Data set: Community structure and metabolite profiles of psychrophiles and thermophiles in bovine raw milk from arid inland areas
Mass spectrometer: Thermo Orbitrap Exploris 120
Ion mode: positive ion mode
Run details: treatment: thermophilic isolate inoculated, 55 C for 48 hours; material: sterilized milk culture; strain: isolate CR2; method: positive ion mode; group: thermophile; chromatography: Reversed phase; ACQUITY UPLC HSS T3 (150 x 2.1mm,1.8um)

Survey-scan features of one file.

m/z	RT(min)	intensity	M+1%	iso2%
399.2360	7.22	2.0e5	-	-
421.7327	7.22	1.9e5	-	-
753.4234	7.22	1.7e5	-	-
853.3967	7.23	4.9e5	-	-
732.5477	7.23	4.3e5	43	-
737.5024	7.23	3.6e5	-	-
853.9969	7.23	3.1e5	-	-
594.6833	7.23	2.3e5	-	-
844.2107	7.23	2.0e5	-	-
814.4331	7.23	2.0e5	-	-
916.7905	7.23	1.8e5	-	-
312.3627	7.23	1.7e5	-	-
816.6539	7.23	1.7e5	-	-
709.5564	7.23	1.5e5	-	-
862.0310	7.23	3.9e5	-	-
782.5648	7.23	3.7e5	-	-
541.4517	7.23	2.5e5	-	-
104.1071	7.23	2.2e5	-	-
885.6450	7.23	1.9e5	-	-
681.5232	7.23	1.5e5	-	-
376.3193	7.24	5.2e5	-	-
427.3576	7.24	5.0e5	-	-
844.0130	7.24	2.7e5	-	-
784.5867	7.24	2.0e5	-	-
245.2266	7.24	2.0e5	-	-
145.9857	7.24	1.9e5	-	-
124.0929	7.24	1.6e5	-	-
144.9860	7.24	1.4e5	-	-
474.3480	7.24	5.7e5	-	-
843.6119	7.24	4.4e5	-	-
531.3334	7.24	3.7e5	-	-
843.4132	7.24	3.7e5	-	-
425.3665	7.24	2.4e5	-	-
111.5211	7.24	2.4e5	-	-
933.5693	7.24	1.8e5	-	-
251.0471	7.25	4.6e5	-	-
167.0556	7.25	3.7e5	-	-
862.6226	7.25	3.3e5	-	-
971.4577	7.25	2.6e5	-	-
194.1177	7.25	2.1e5	-	-
624.6296	7.25	1.9e5	-	-
863.8154	7.25	4.9e5	-	-
848.6094	7.25	3.8e5	-	-
344.3164	7.25	3.5e5	-	-
844.8038	7.25	3.3e5	-	-
242.2481	7.25	2.4e5	-	-
805.5324	7.25	2.2e5	-	-
118.5277	7.25	2.1e5	-	-
663.3811	7.25	2.1e5	-	-
149.0450	7.25	2.0e5	-	-
377.3224	7.25	1.9e5	-	-
215.1256	7.25	1.7e5	-	-
782.5598	7.26	3.0e5	-	-
781.7627	7.26	3.7e5	-	-
848.8012	7.26	3.2e5	-	-
973.1947	7.26	2.4e5	-	-
780.7719	7.26	2.1e5	-	-
239.1492	7.26	2.1e5	-	-
850.2193	7.27	4.3e5	-	-
972.4469	7.27	3.5e5	79	-
859.6183	7.27	2.9e5	-	-
333.1521	7.27	2.4e5	-	-
971.7066	7.27	2.4e5	-	-
113.0168	7.27	1.7e5	-	-
782.7537	7.27	4.9e5	-	-
817.5801	7.27	3.2e5	-	-
488.1112	7.27	3.1e5	-	-
299.0621	7.27	3.0e5	-	-
860.6102	7.27	2.2e5	-	-
328.3580	7.27	2.2e5	-	-
973.9367	7.27	2.0e5	-	-
350.3423	7.27	1.6e5	-	-
473.1030	7.27	1.4e5	-	-
847.8090	7.27	4.4e5	-	-
322.2743	7.27	4.3e5	-	-
471.1054	7.27	3.3e5	-	-
343.2116	7.27	2.8e5	-	-
591.2602	7.27	2.4e5	-	-
864.8076	7.27	2.2e5	-	-
886.5107	7.27	2.1e5	-	-
971.9589	7.27	2.0e5	-	-
230.1401	7.27	1.9e5	-	-
399.2359	7.27	1.6e5	-	-
144.9860	7.27	1.5e5	-	-
846.8162	7.28	5.6e5	-	-
781.9636	7.28	4.1e5	-	-
843.8119	7.28	3.5e5	-	-
885.4399	7.28	3.0e5	-	-
879.5157	7.28	2.7e5	-	-
862.0300	7.28	2.5e5	-	-
836.6022	7.28	2.4e5	-	-
912.7578	7.28	2.2e5	-	-
224.0633	7.28	1.9e5	-	-
690.6364	7.28	1.6e5	-	-
864.0143	7.28	4.0e5	-	-
401.2191	7.28	3.7e5	-	-
860.4080	7.28	2.4e5	-	-
756.9189	7.28	1.7e5	-	-
373.0986	7.29	3.8e5	-	-
596.1573	7.29	3.8e5	-	-
840.2067	7.29	2.7e5	-	-
783.7466	7.29	2.7e5	-	-
865.2072	7.29	2.6e5	-	-
653.2981	7.29	2.2e5	-	-
408.3690	7.29	2.2e5	-	-
145.9856	7.29	1.9e5	-	-
124.0929	7.29	1.8e5	-	-
357.0674	7.29	1.8e5	-	-
382.4412	7.29	3.4e5	-	-
844.2103	7.29	2.9e5	-	-
130.5334	7.29	2.2e5	-	-
618.4288	7.30	3.4e5	-	-
319.2124	7.30	2.5e5	-	-
356.0709	7.30	3.5e5	-	-
973.6894	7.30	2.7e5	-	-
844.6031	7.31	3.0e5	-	-
429.0893	7.31	2.2e5	-	-
225.0609	7.31	1.6e5	-	-
427.3210	7.31	4.2e5	-	-
577.1270	7.31	3.1e5	-	-
779.5533	7.31	2.8e5	-	-
887.4674	7.31	2.7e5	-	-
658.2252	7.32	5.2e5	-	-
551.3562	7.32	5.1e5	-	-
844.4057	7.32	4.6e5	-	-
228.2323	7.32	4.4e5	-	-
940.5521	7.32	3.9e5	-	-
859.8181	7.32	3.8e5	-	-
848.4091	7.32	3.6e5	-	-
798.5689	7.32	3.0e5	-	-
408.2174	7.32	3.0e5	-	-
658.5105	7.32	2.5e5	-	-
546.4013	7.32	2.2e5	-	-
890.5769	7.32	2.2e5	-	-
219.1746	7.32	1.9e5	-	-
842.4236	7.32	1.8e5	-	-
405.2175	7.32	1.8e5	-	-
778.3581	7.32	4.0e5	-	-
972.4459	7.32	2.9e5	-	-
845.7964	7.32	2.5e5	-	-
248.0592	7.32	2.1e5	-	-
328.3578	7.32	1.9e5	-	-
624.6292	7.32	1.7e5	-	-
144.9860	7.32	1.6e5	-	-
262.1804	7.33	2.2e5	-	-
865.0044	7.33	2.0e5	-	-
226.9518	7.33	1.9e5	-	-
832.2412	7.33	1.9e5	-	-
670.6624	7.33	3.6e5	-	-
788.5397	7.33	3.2e5	-	-
496.4215	7.33	3.1e5	-	-
494.5665	7.33	2.7e5	-	-
640.2150	7.33	2.6e5	-	-
678.5297	7.33	2.5e5	-	-
195.1228	7.33	2.3e5	-	-
706.4553	7.33	1.7e5	-	-
714.2329	7.33	1.6e5	-	-
102.0662	7.33	1.6e5	-	-
688.5224	7.33	1.6e5	-	-
782.9542	7.34	3.5e5	-	-
828.4092	7.34	3.0e5	-	-
381.3411	7.34	2.7e5	-	-
407.3366	7.34	2.5e5	-	-
452.3951	7.34	2.5e5	-	-
226.1804	7.34	2.0e5	-	-
843.4132	7.34	1.9e5	-	-
230.1403	7.34	1.8e5	-	-
451.3631	7.34	1.8e5	-	-
410.2506	7.34	1.7e5	-	-
273.1314	7.34	1.7e5	-	-
748.5454	7.34	1.5e5	-	-
702.4855	7.34	4.4e5	-	-
569.4312	7.34	2.7e5	-	-
862.2301	7.34	2.6e5	-	-
213.1138	7.34	1.8e5	-	-
224.1282	7.34	1.6e5	-	-
971.4579	7.35	3.1e5	-	-
973.1967	7.35	2.1e5	-	-
399.2189	7.35	2.0e5	-	-
386.2965	7.36	4.4e5	-	-
378.2054	7.36	3.7e5	-	-
782.5581	7.36	3.6e5	-	-
408.3689	7.36	2.9e5	-	-
464.3422	7.36	2.7e5	-	-
364.3426	7.36	2.5e5	-	-
590.3966	7.36	2.4e5	-	-
103.9557	7.36	2.3e5	-	-
441.3573	7.36	1.8e5	-	-
568.4278	7.36	5.1e5	-	-
722.4865	7.36	3.5e5	-	-
458.3848	7.36	2.3e5	-	-
465.3560	7.36	2.3e5	-	-
815.6987	7.36	2.1e5	-	-
694.4950	7.36	1.9e5	-	-
619.0986	7.36	1.8e5	-	-
864.4159	7.37	3.5e5	-	-
541.4147	7.37	3.4e5	-	-
861.8312	7.37	2.8e5	-	-
858.4228	7.37	2.3e5	-	-
443.2984	7.37	2.2e5	-	-
194.1178	7.37	1.8e5	-	-
633.4190	7.37	3.5e5	-	-
628.4647	7.37	3.4e5	-	-
540.4474	7.37	3.2e5	-	-
457.3501	7.37	2.7e5	-	-
136.0217	7.37	2.6e5	-	-
731.4928	7.37	2.6e5	-	-
840.2061	7.37	2.3e5	-	-
865.4063	7.37	2.0e5	-	-
912.7579	7.37	2.0e5	-	-
721.4763	7.38	4.1e5	-	-
595.3792	7.38	3.8e5	-	-
612.4053	7.38	3.8e5	-	-
885.6669	7.38	3.4e5	-	-
863.4227	7.38	2.8e5	-	-
935.5911	7.38	2.5e5	-	-
933.5681	7.38	2.5e5	-	-
256.2275	7.38	3.6e5	-	-
693.4475	7.38	3.0e5	-	-
645.3992	7.38	2.1e5	-	-
139.9880	7.39	2.0e5	-	-
971.2064	7.39	4.1e5	-	-
602.4271	7.39	3.5e5	-	-
583.4149	7.39	2.2e5	-	-
601.5200	7.39	2.2e5	-	-
552.4305	7.39	1.8e5	-	-
406.3293	7.39	1.5e5	-	-
414.2913	7.40	3.6e5	-	-
659.2889	7.40	2.9e5	-	-
254.2118	7.40	2.6e5	-	-
786.6022	7.40	1.6e5	-	-
653.3819	7.40	1.5e5	-	-
654.3329	7.40	4.4e5	-	-
843.6148	7.40	3.2e5	-	-
778.1564	7.40	1.6e5	-	-
589.3931	7.41	5.8e5	-	-
692.5493	7.41	3.3e5	-	-
856.0150	7.41	2.4e5	-	-
421.7329	7.41	2.0e5	-	-
722.4859	7.41	1.9e5	-	-
596.3831	7.41	1.7e5	-	-
584.4377	7.41	5.6e5	-	-
551.4254	7.41	3.1e5	-	-
828.4084	7.41	2.8e5	-	-
558.2860	7.41	2.7e5	-	-
722.5260	7.42	2.6e5	-	-
854.3877	7.42	2.2e5	-	-
782.3552	7.42	3.9e5	-	-
972.4466	7.42	3.8e5	-	-
845.0050	7.42	3.3e5	-	-
647.3417	7.42	2.8e5	-	-
494.5670	7.42	2.3e5	-	-
453.3620	7.42	2.2e5	-	-
974.4373	7.42	2.1e5	-	-
219.1746	7.42	1.9e5	-	-
621.7114	7.42	1.8e5	-	-
670.4119	7.42	1.7e5	-	-
576.3330	7.43	4.4e5	-	-
565.3715	7.43	2.7e5	-	-
545.4025	7.43	1.8e5	-	-
606.5166	7.43	1.7e5	-	-
548.3016	7.44	4.4e5	-	-
860.0171	7.44	2.8e5	-	-
858.8268	7.44	2.2e5	-	-
972.1985	7.44	3.7e5	-	-
860.2155	7.44	3.0e5	-	-
916.5704	7.44	2.4e5	-	-
692.1573	7.44	1.7e5	-	-
103.0754	7.45	2.6e5	-	-
594.6828	7.45	2.2e5	-	-
714.2327	7.45	2.1e5	-	-
163.9908	7.45	1.9e5	-	-
131.5336	7.45	1.7e5	-	-
425.2522	7.46	2.2e5	-	-
844.2081	7.46	2.5e5	-	-
799.5584	7.46	2.4e5	-	-
912.7580	7.48	2.4e5	-	-
